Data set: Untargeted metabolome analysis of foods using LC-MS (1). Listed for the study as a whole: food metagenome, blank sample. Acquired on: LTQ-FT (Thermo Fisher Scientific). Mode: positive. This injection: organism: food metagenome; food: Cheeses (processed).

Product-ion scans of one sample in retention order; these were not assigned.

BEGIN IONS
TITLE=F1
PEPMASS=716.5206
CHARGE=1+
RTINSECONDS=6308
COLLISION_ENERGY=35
476.3803 4
558.6120 2
568.4150 3
575.4948 100
576.5562 82
612.4222 3
637.0129 9
660.3509 3
671.7098 2
672.4448 3
673.0800 3
695.5690 2
698.9494 4
702.0422 4
708.1934 2
END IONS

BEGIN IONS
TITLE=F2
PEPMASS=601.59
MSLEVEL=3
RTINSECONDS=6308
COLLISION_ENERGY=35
187.3789 20
199.0497 37
235.3015 19
243.3037 49
247.4476 50
263.1402 19
265.4792 22
275.5081 13
319.4978 100
399.3643 35
509.6281 31
527.6677 62
END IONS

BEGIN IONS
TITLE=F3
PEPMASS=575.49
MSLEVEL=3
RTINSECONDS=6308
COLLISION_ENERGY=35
163.2873 30
177.0891 48
238.5124 10
245.3759 100
265.4214 25
501.4958 15
END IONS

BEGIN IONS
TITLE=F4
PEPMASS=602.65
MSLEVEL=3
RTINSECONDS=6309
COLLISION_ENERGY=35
187.1483 78
196.9843 70
227.2201 64
263.2439 20
266.1545 28
273.5455 69
319.3743 66
320.5519 98
321.3367 85
369.6268 93
466.9008 40
482.5991 26
528.7617 100
548.2668 78
END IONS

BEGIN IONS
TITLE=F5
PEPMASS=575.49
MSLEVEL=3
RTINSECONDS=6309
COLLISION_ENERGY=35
284.2053 100
501.7545 62
END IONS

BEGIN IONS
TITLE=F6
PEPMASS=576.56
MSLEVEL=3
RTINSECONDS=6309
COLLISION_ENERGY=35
319.4267 100
END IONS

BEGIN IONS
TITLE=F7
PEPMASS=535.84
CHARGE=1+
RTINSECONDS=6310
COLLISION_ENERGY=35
385.1614 55
418.6671 42
423.1495 20
424.1115 18
448.3574 18
454.0417 26
485.0948 53
491.8459 43
493.9885 33
494.9202 22
502.4579 32
506.0347 21
506.7510 21
508.1346 26
508.7424 45
512.2795 77
513.3049 73
514.1275 48
515.1583 72
516.9739 77
518.0352 34
519.9211 100
521.1572 51
523.3702 79
524.4999 70
526.1211 85
527.1115 41
527.7508 32
END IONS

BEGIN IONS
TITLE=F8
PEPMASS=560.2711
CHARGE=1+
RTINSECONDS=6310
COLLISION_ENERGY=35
217.1475 2
245.2252 63
316.1693 26
392.2288 100
413.3218 6
476.8118 4
489.2101 4
542.2634 12
END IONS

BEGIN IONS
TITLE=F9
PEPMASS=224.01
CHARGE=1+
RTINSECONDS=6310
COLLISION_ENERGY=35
182.9487 100
END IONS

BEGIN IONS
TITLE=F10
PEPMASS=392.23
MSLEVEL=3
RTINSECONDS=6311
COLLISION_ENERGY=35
148.0730 3
217.1744 15
245.0634 100
374.1809 4
END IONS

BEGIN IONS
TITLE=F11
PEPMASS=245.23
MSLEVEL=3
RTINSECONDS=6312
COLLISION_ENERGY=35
70.0507 6
89.8019 3
101.7714 9
119.6890 6
126.0320 4
130.0453 11
148.0494 84
199.2213 9
217.0626 75
227.1367 100
END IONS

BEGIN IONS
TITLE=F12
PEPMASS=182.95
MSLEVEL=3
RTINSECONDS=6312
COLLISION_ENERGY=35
137.8483 9
138.9461 100
141.8146 3
155.9981 2
156.9860 8
END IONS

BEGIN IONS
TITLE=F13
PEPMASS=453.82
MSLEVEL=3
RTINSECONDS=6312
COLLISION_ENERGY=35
363.7847 100
379.8105 8
381.2511 4
408.8610 23
END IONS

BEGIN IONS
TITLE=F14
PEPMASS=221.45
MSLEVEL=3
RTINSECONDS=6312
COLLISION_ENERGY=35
200.8180 3
207.3144 100
207.9265 9
216.2299 37
END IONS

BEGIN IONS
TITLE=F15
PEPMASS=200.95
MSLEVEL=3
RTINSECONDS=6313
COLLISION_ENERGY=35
172.9261 100
180.9281 23
183.2093 28
185.5754 17
END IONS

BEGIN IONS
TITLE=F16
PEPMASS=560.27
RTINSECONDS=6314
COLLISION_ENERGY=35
245.1321 64
316.2289 24
392.2070 100
413.2512 3
476.9301 4
489.3352 4
541.6360 2
542.3364 6
END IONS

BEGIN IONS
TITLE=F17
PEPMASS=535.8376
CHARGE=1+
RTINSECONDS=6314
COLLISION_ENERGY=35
334.1081 20
374.0989 15
385.0613 31
418.4239 11
459.8911 20
483.7125 32
485.3900 16
491.8576 18
494.5373 37
496.3024 16
500.0842 27
501.7000 14
504.0178 18
504.6820 12
508.6736 65
512.3586 37
513.1317 13
514.4030 54
517.4109 39
519.5902 33
520.4433 52
521.5731 33
522.2522 13
523.7960 100
526.2479 20
527.1749 20
529.6934 12
532.2955 14
END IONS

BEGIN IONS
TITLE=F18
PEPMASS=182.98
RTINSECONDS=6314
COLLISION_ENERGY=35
141.8493 100
END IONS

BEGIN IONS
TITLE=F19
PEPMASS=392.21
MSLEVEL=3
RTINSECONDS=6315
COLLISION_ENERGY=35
147.8939 5
217.0397 13
245.1455 100
374.1281 3
END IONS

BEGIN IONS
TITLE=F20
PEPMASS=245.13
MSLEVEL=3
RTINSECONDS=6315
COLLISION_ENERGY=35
83.8443 11
147.9338 100
217.2490 92
227.2305 89
END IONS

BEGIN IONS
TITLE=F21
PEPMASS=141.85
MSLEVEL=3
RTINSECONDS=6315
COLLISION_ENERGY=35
97.7934 100
113.7989 5
END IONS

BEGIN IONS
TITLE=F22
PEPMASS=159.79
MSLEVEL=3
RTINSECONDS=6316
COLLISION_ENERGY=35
142.0294 100
END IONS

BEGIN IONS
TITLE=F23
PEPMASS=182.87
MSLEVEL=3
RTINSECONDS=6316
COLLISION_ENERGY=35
138.2679 15
138.9795 100
141.9393 7
155.9184 4
156.9578 8
179.0939 3
END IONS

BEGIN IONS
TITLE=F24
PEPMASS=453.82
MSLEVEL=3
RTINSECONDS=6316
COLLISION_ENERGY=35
363.8847 100
379.9571 9
381.2242 3
408.8301 23
END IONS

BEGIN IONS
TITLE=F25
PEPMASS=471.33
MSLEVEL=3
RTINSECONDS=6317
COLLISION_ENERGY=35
405.0557 32
426.6294 90
439.6326 100
453.9022 13
458.2154 91
459.8564 13
462.0374 19
END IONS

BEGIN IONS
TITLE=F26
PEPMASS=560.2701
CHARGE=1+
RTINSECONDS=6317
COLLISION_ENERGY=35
217.0595 2
245.0724 69
316.2105 24
392.2631 100
413.3597 3
470.8328 2
476.8959 4
486.7181 5
489.3144 4
518.7879 6
525.3619 4
539.2581 3
542.3136 11
548.3586 3
550.6201 2
END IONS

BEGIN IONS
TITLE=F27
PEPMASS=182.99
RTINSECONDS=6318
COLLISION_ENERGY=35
141.9447 100
159.7384 2
END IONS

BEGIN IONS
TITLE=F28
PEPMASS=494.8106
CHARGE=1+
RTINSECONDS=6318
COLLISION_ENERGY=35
453.8902 100
473.4073 3
476.3189 3
477.1902 3
END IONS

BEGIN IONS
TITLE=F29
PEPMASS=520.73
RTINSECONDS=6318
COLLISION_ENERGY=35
292.2826 3
391.4241 3
464.3450 24
476.8543 3
479.7578 100
483.8303 3
497.1651 11
498.1238 4
499.8895 4
502.7623 3
507.6674 3
511.0914 3
END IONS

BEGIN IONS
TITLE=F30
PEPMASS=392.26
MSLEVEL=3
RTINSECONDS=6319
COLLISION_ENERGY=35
148.0783 3
217.0693 21
245.0649 100
374.3945 3
END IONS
